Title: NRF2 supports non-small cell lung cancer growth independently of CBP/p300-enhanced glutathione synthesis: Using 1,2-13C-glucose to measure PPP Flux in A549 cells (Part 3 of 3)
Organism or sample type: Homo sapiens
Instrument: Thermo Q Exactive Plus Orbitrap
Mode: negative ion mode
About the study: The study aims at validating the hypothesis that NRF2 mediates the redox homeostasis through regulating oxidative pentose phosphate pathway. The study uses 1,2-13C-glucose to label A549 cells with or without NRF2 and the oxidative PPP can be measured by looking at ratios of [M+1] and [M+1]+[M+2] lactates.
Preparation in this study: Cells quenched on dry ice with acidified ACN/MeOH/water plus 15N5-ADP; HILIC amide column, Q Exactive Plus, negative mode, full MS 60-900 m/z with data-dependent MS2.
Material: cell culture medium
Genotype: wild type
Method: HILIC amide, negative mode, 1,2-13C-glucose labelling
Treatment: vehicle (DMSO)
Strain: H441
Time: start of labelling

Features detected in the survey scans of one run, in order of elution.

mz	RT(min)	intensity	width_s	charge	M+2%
134.894	3.86	3.4e5	4	-	-
456.091	3.86	1.5e5	3	-	-
127.050	3.86	1.3e5	4	-	-
87.055	3.86	1.2e5	2	-	-
136.891	3.86	9.3e4	4	-	-
122.032	3.86	9.2e4	19	-	-
130.060	3.86	7.6e4	2	-	-
217.096	3.87	7.0e5	2	-	-
374.088	3.87	3.7e5	3	-	-
432.111	3.87	2.1e5	2	-	-
141.010	3.87	2.1e5	7	-	-
402.101	3.87	1.8e5	2	-	-
87.044	3.87	1.7e5	3	-	-
401.078	3.87	1.5e5	6	1	-
302.080	3.87	1.2e5	3	-	-
144.066	3.87	9.9e4	4	-	-
175.060	3.87	9.4e4	7	-	-
537.191	3.87	8.7e4	2	-	-
145.061	3.87	8.3e4	2	-	-
469.161	3.87	8.3e4	3	-	-
189.076	3.87	7.9e4	3	-	-
131.034	3.87	7.3e5	3	1	-
103.002	3.87	6.0e5	12	-	-
159.029	3.87	2.0e5	3	-	-
484.142	3.87	1.8e5	2	-	-
238.081	3.87	1.5e5	3	-	-
214.083	3.87	1.0e5	2	-	-
131.070	3.87	1.0e5	13	-	-
502.153	3.87	7.8e4	2	-	-
208.028	3.87	2.9e5	3	-	-
114.018	3.87	1.1e5	10	-	-
122.023	3.87	9.3e4	2	-	-
248.956	3.87	8.2e4	2	-	-
203.056	3.87	8.0e4	5	-	-
314.030	3.87	7.4e4	2	-	-
330.032	3.88	6.0e5	4	1	-
88.039	3.88	4.1e5	4	-	-
348.042	3.88	3.0e5	5	-	-
380.159	3.88	2.8e5	2	-	-
327.087	3.88	2.0e5	4	-	-
355.978	3.88	1.4e5	15	-	-
496.160	3.88	7.4e4	4	-	-
433.068	3.88	1.5e6	5	1	-
278.000	3.88	8.1e5	9	-	-
247.990	3.88	2.1e5	5	-	-
302.055	3.88	1.9e5	6	-	-
293.176	3.88	1.1e5	3	-	-
303.013	3.88	9.5e4	9	-	-
165.021	3.88	9.1e4	9	-	-
222.968	3.88	7.1e4	9	-	-
272.883	3.89	6.8e5	15	-	-
354.086	3.89	1.4e5	5	-	-
538.094	3.89	8.8e4	3	-	-
391.908	3.89	8.5e4	15	-	-
189.040	3.89	8.2e4	8	-	-
310.036	3.89	1.1e6	28	1	-
141.070	3.89	2.0e5	4	-	-
257.015	3.89	1.6e5	24	-	-
121.040	3.89	1.5e5	4	-	-
99.924	3.89	1.4e5	23	-	-
209.934	3.89	8.1e4	14	-	-
314.930	3.90	2.5e5	15	-	-
241.050	3.90	1.5e5	4	-	-
373.083	3.90	7.5e4	28	-	-
142.040	3.90	7.2e4	20	-	-
435.084	3.90	2.3e5	6	1	-
161.913	3.90	7.7e4	14	-	-
116.970	3.90	7.1e4	6	-	-
208.032	3.90	1.8e5	4	-	-
148.969	3.90	1.0e5	6	-	-
135.055	3.90	9.3e4	5	-	-
137.026	3.90	7.8e4	4	-	-
447.084	3.91	1.1e6	12	1	-
381.009	3.91	2.9e5	14	-	-
305.023	3.91	2.3e5	15	-	-
125.899	3.91	1.6e5	3	-	-
118.926	3.92	2.6e5	2	-	-
217.038	3.92	1.4e5	5	-	-
154.994	3.92	8.3e4	2	-	-
116.886	3.92	7.1e4	10	-	-
140.961	3.93	1.9e5	7	-	-
125.899	3.93	1.6e5	1	-	-
273.883	3.93	1.6e5	26	-	-
174.040	3.93	9.7e4	2	-	-
141.011	3.93	2.0e5	7	-	-
122.023	3.93	8.5e4	5	-	-
196.909	3.93	7.1e4	31	-	-
130.050	3.94	1.1e5	10	-	-
315.928	3.94	1.1e5	8	-	-
248.990	3.94	8.8e4	1	-	-
356.059	3.94	7.5e5	9	-	-
138.970	3.94	3.4e5	2	-	-
119.946	3.94	1.3e5	14	-	-
449.063	3.95	1.0e5	3	-	-
190.883	3.95	8.6e4	5	-	-
125.899	3.95	1.8e5	2	-	-
404.105	3.95	1.0e5	3	-	-
127.000	3.96	1.2e6	7	-	-
117.927	3.96	1.0e6	6	-	-
387.026	3.96	1.1e5	14	-	-
254.961	3.96	8.5e4	20	-	-
116.933	3.97	2.7e5	4	-	-
146.907	3.97	1.8e5	6	-	-
248.846	3.97	1.8e5	8	-	-
147.029	3.97	1.1e5	6	-	-
366.548	3.97	9.3e4	12	-	-
216.899	3.97	8.2e4	8	-	-
130.956	3.97	7.1e4	16	-	-
118.926	3.97	2.5e5	2	-	-
333.562	3.97	1.5e5	6	-	-
283.029	3.97	9.4e4	8	-	-
712.121	3.97	8.0e4	3	-	-
125.899	3.98	2.1e5	2	-	-
116.971	3.98	9.4e4	5	-	-
142.040	3.98	7.5e4	3	-	-
96.975	3.98	6.1e5	17	-	-
98.971	3.98	3.1e5	11	-	-
96.968	3.98	1.6e5	36	-	-
76.969	3.99	9.1e4	24	-	-
118.926	4.00	2.5e5	1	-	-
141.010	4.00	1.8e5	8	-	-
216.992	4.00	8.5e4	9	-	-
425.070	4.00	7.8e4	6	-	-
125.899	4.00	2.4e5	1	-	-
248.990	4.00	8.2e4	4	-	-
176.948	4.00	7.1e4	8	-	-
327.063	4.01	8.7e5	9	1	-
196.902	4.01	1.6e5	15	-	-
365.055	4.01	1.4e5	6	-	-
277.713	4.01	1.1e5	2	-	-
456.995	4.01	1.1e5	14	-	-
61.019	4.01	1.6e5	2	-	-
121.040	4.01	1.5e5	8	-	-
217.105	4.01	7.5e4	8	-	-
61.032	4.01	7.5e4	9	-	-
112.998	4.02	7.4e4	2	-	-
339.904	4.02	1.5e5	27	-	-
156.997	4.02	5.2e5	30	-	-
95.951	4.02	2.6e5	14	-	-
125.899	4.02	2.5e5	2	-	-
141.070	4.02	1.8e5	5	-	-
60.031	4.02	1.7e5	5	-	-
249.100	4.02	1.6e5	8	-	-
310.902	4.02	1.2e5	13	-	-
116.042	4.02	7.0e4	5	-	-
237.950	4.04	1.5e5	14	-	-
365.389	4.04	1.1e5	5	-	-
174.954	4.04	3.9e5	21	-	-
118.926	4.05	2.8e5	4	-	-
417.575	4.05	1.8e5	6	-	-
292.946	4.05	1.6e5	20	-	-
463.012	4.05	1.6e5	13	-	-
146.045	4.05	1.3e5	3	-	-
155.946	4.05	1.1e5	12	-	-
274.880	4.05	8.0e4	11	-	-
106.040	4.05	7.4e4	14	-	-
117.927	4.05	1.0e6	6	-	-
154.946	4.05	6.7e5	6	-	-
195.905	4.05	5.6e5	32	-	-
420.092	4.05	1.7e5	13	-	-
286.912	4.05	1.2e5	14	-	-
233.978	4.05	1.1e5	13	-	-
233.924	4.05	8.1e4	12	-	-
116.886	4.05	7.1e4	7	-	-
60.019	4.05	2.4e5	3	-	-
146.907	4.05	1.9e5	7	-	-
140.961	4.05	1.7e5	7	-	-
74.023	4.05	1.4e5	5	-	-
209.040	4.05	9.3e4	8	-	-
371.570	4.05	7.8e4	7	-	-
295.920	4.05	7.3e4	5	-	-
232.979	4.06	8.6e5	23	-	-
342.567	4.06	4.3e5	7	2	-
210.931	4.06	2.6e5	15	-	-
125.899	4.06	2.0e5	3	-	-
248.846	4.06	1.6e5	8	-	-
350.861	4.06	1.1e5	15	-	-
234.975	4.06	9.8e4	4	-	-
122.023	4.06	7.0e4	4	-	-
313.931	4.06	6.0e5	15	-	-
116.933	4.06	3.2e5	5	-	-
423.589	4.06	1.2e5	5	-	-
352.058	4.06	9.4e4	6	-	-
95.979	4.06	8.2e4	6	-	-
116.971	4.06	8.1e4	3	-	-
224.877	4.06	7.1e4	13	-	-
174.961	4.07	1.0e5	20	-	-
232.924	4.07	4.3e5	22	-	-
337.906	4.07	3.2e5	27	-	-
99.924	4.07	1.3e5	7	-	-
221.030	4.08	1.6e5	21	-	-
192.911	4.09	2.3e5	14	-	-
147.011	4.09	1.9e5	31	-	-
118.932	4.09	9.2e4	15	-	-
155.008	4.09	7.4e4	3	-	-
370.403	4.10	9.0e4	5	-	-
99.019	4.10	8.0e4	17	-	-
141.023	4.10	7.5e4	9	-	-
123.901	4.10	7.0e5	9	-	-
141.010	4.10	1.7e5	5	-	-
197.993	4.10	1.4e5	23	-	-
151.062	4.10	1.5e5	10	-	-
155.070	4.10	7.5e4	13	-	-
125.899	4.11	2.6e5	2	-	-
141.010	4.11	1.7e5	2	-	-
367.040	4.11	1.5e5	2	-	-
198.990	4.11	1.0e5	21	-	-
216.899	4.11	7.5e4	11	-	-
143.990	4.11	2.9e5	11	-	-
127.000	4.12	1.0e6	2	-	-
396.983	4.12	1.2e5	8	-	-
320.997	4.12	9.9e4	7	-	-
148.906	4.12	7.9e4	27	-	-
118.050	4.13	1.6e5	5	-	-
402.578	4.13	1.5e5	3	2	-
137.026	4.13	7.2e4	9	-	-
162.939	4.14	8.1e5	4	-	-
142.974	4.14	5.3e5	3	-	-
145.061	4.14	3.3e5	3	-	-
314.980	4.14	3.2e5	4	-	-
125.899	4.14	2.1e5	2	-	-
217.011	4.14	1.7e5	21	-	-
375.027	4.14	1.7e5	3	2	-
159.964	4.14	1.3e5	3	-	-
139.975	4.14	1.0e5	2	-	-
141.070	4.14	1.7e5	7	-	-
238.994	4.14	1.6e5	4	-	-
248.990	4.14	8.6e4	7	-	-
254.968	4.14	7.0e4	3	-	-
121.040	4.15	1.3e5	10	-	-
159.991	4.15	7.5e4	3	-	-
169.072	4.16	1.1e5	6	-	-
366.002	4.16	8.7e4	3	-	-
132.029	4.16	8.1e4	8	-	-
101.980	4.16	7.4e4	7	-	-
312.059	4.17	7.3e4	2	-	-
237.030	4.17	3.4e5	5	3	-
342.051	4.17	7.8e4	3	-	-
169.086	4.17	7.3e4	19	-	-
141.011	4.18	1.1e5	6	-	-
211.170	4.18	7.2e4	12	-	-
478.986	4.18	7.1e4	3	-	-
125.042	4.18	4.3e5	54	-	-
154.946	4.19	5.9e5	3	-	-
302.055	4.19	1.5e5	4	-	-
249.100	4.19	1.5e5	8	-	-
104.034	4.19	1.2e5	5	-	-
269.212	4.19	7.6e4	10	-	-
248.986	4.20	2.1e5	6	-	-
131.045	4.20	1.9e5	7	-	-
130.991	4.20	1.9e5	3	-	-
217.029	4.20	1.8e5	2	-	-
328.236	4.20	1.3e5	5	-	-
401.078	4.20	9.0e4	6	-	-
463.013	4.20	8.9e4	3	-	-
217.106	4.20	7.4e4	9	-	-
179.055	4.20	1.5e6	3	1	-
242.052	4.20	2.9e5	3	-	-
227.005	4.20	2.0e5	24	-	-
328.063	4.20	1.6e5	4	-	-
278.981	4.20	1.1e5	2	-	-
185.045	4.20	7.0e4	6	-	-
215.032	4.21	5.0e5	2	-	-
410.049	4.21	1.1e5	3	-	-
413.024	4.21	8.6e4	3	-	-
222.061	4.21	8.3e4	2	-	-
123.901	4.21	8.0e5	12	-	-
350.028	4.21	8.9e4	7	-	-
125.899	4.21	3.1e5	5	-	-
114.018	4.21	1.1e5	19	-	-
330.032	4.22	3.3e5	4	-	-
315.928	4.22	1.2e5	3	-	-
119.528	4.22	9.5e4	3	-	-
313.931	4.22	6.1e5	4	-	-
391.908	4.22	1.1e5	2	-	-
163.519	4.23	7.7e5	5	-	-
61.971	4.23	2.1e5	4	-	-
247.990	4.23	1.8e5	4	-	-
162.893	4.23	5.0e5	5	-	-
160.892	4.23	3.6e5	5	-	-
141.523	4.23	2.5e5	5	-	-
158.892	4.23	2.2e5	5	-	-
130.956	4.23	9.6e4	7	-	-
209.934	4.23	9.4e4	6	-	-
297.153	4.23	8.4e4	3	-	-
248.939	4.23	7.5e4	9	-	-
117.927	4.24	1.4e6	4	-	-
240.871	4.24	1.1e6	4	-	-
156.894	4.24	3.4e5	4	-	-
161.893	4.24	2.3e5	4	-	-
171.029	4.24	2.2e5	2	-	-
200.944	4.24	1.9e5	3	-	-
276.931	4.24	1.8e5	3	-	-
141.010	4.24	1.6e5	10	-	-
127.039	4.24	1.4e5	2	-	-
318.848	4.24	1.3e5	3	-	-
284.920	4.24	1.3e5	3	-	-
124.990	4.24	1.2e5	4	-	-
334.556	4.24	1.2e5	4	-	-
342.798	4.24	1.0e5	1	-	-
203.056	4.24	9.8e4	2	-	-
342.051	4.24	9.5e4	1	-	-
159.029	4.24	8.9e4	4	-	-
336.860	4.24	8.9e4	2	-	-
95.975	4.24	7.8e4	2	-	-
218.942	4.24	7.2e4	2	-	-
222.968	4.24	7.0e4	3	-	-
175.024	4.24	1.0e6	1	-	-
311.020	4.24	9.8e5	2	1	-
419.089	4.24	9.7e5	2	1	-
372.062	4.24	8.8e5	3	2	-
121.028	4.24	8.7e5	10	1	-
238.870	4.24	8.4e5	4	-	-
234.872	4.24	7.6e5	4	-	-
98.955	4.24	7.6e5	2	-	-
134.894	4.24	7.4e5	2	-	-
192.911	4.24	7.0e5	2	-	-
427.971	4.24	6.6e5	1	-	-
240.066	4.24	5.6e5	2	1	-
196.903	4.24	5.4e5	2	-	-
236.870	4.24	4.9e5	3	-	-
95.951	4.24	4.7e5	3	-	-
213.482	4.24	4.6e5	2	2	-
112.954	4.24	4.3e5	5	-	-
118.926	4.24	4.0e5	5	-	-
254.949	4.24	3.6e5	3	-	-
174.937	4.24	3.6e5	1	-	-
159.893	4.24	3.3e5	4	-	-
340.796	4.24	3.0e5	1	-	-
178.962	4.24	2.9e5	3	-	-
216.909	4.24	2.6e5	2	-	-
447.084	4.24	2.6e5	2	1	-
338.795	4.24	2.3e5	1	-	-
136.891	4.24	2.3e5	2	-	-
143.915	4.24	2.2e5	4	-	-
97.958	4.24	2.1e5	2	-	-
129.018	4.24	2.1e5	2	-	-
317.030	4.24	2.0e5	1	-	-
337.796	4.24	2.0e5	1	-	-
406.023	4.24	2.0e5	1	-	-
99.924	4.24	2.0e5	4	-	-
82.012	4.24	1.8e5	2	-	-
157.050	4.24	1.6e5	11	-	-
334.798	4.24	1.6e5	1	-	-
137.939	4.24	1.6e5	3	-	-
98.963	4.24	1.6e5	2	-	-
157.013	4.24	1.5e5	1	-	-
248.846	4.24	1.5e5	8	-	-
161.913	4.24	1.4e5	2	-	-
334.054	4.24	1.4e5	7	-	-
502.012	4.24	1.3e5	1	-	-
325.184	4.24	1.1e5	5	-	-
315.849	4.24	1.1e5	2	-	-
223.025	4.24	1.0e5	1	-	-
271.046	4.24	9.4e4	1	-	-
450.047	4.24	9.1e4	1	-	-
187.024	4.24	9.0e4	2	-	-
417.575	4.24	8.7e4	5	-	-
324.914	4.24	8.5e4	1	-	-
135.894	4.24	8.0e4	2	-	-
95.979	4.24	7.9e4	9	-	-
241.870	4.24	7.4e4	3	-	-
420.073	4.24	7.2e4	3	-	-
424.081	4.25	9.7e5	5	2	-
343.059	4.25	9.5e5	5	1	-
237.871	4.25	7.8e5	4	-	-
114.933	4.25	6.6e5	6	-	-
239.871	4.25	5.2e5	4	-	-
242.873	4.25	5.2e5	4	-	-
273.883	4.25	3.8e5	3	-	-
135.944	4.25	3.8e5	9	-	-
143.070	4.25	3.2e5	109	-	-
556.599	4.25	2.0e5	2	2	-
237.951	4.25	1.9e5	6	-	-
433.068	4.25	1.8e5	2	-	-
273.891	4.25	1.7e5	2	-	-
173.003	4.25	1.6e5	5	-	-
260.873	4.25	1.2e5	2	-	-
409.075	4.25	1.1e5	3	2	-
316.847	4.25	1.0e5	3	-	-
210.900	4.25	9.6e4	2	-	-
246.936	4.25	8.0e4	8	-	-
418.057	4.25	7.7e4	3	-	-
164.011	4.25	7.2e4	5	-	-
370.730	4.25	5.1e5	3	3	-
311.169	4.25	1.7e5	4	-	-
274.880	4.25	1.6e5	2	-	-
164.020	4.25	1.4e5	4	-	-
410.574	4.25	1.1e5	5	-	-
266.046	4.25	9.3e4	7	-	-
358.934	4.25	9.0e4	4	-	-
270.889	4.25	8.9e4	4	-	-
137.986	4.25	8.7e4	5	-	-
208.934	4.25	7.7e5	7	-	-
210.931	4.25	3.5e5	7	-	-
350.860	4.25	2.5e5	3	1	-
353.042	4.25	1.7e5	5	-	-
228.370	4.25	1.6e5	6	-	-
157.005	4.25	1.6e5	10	-	-
220.970	4.25	1.1e5	3	-	-
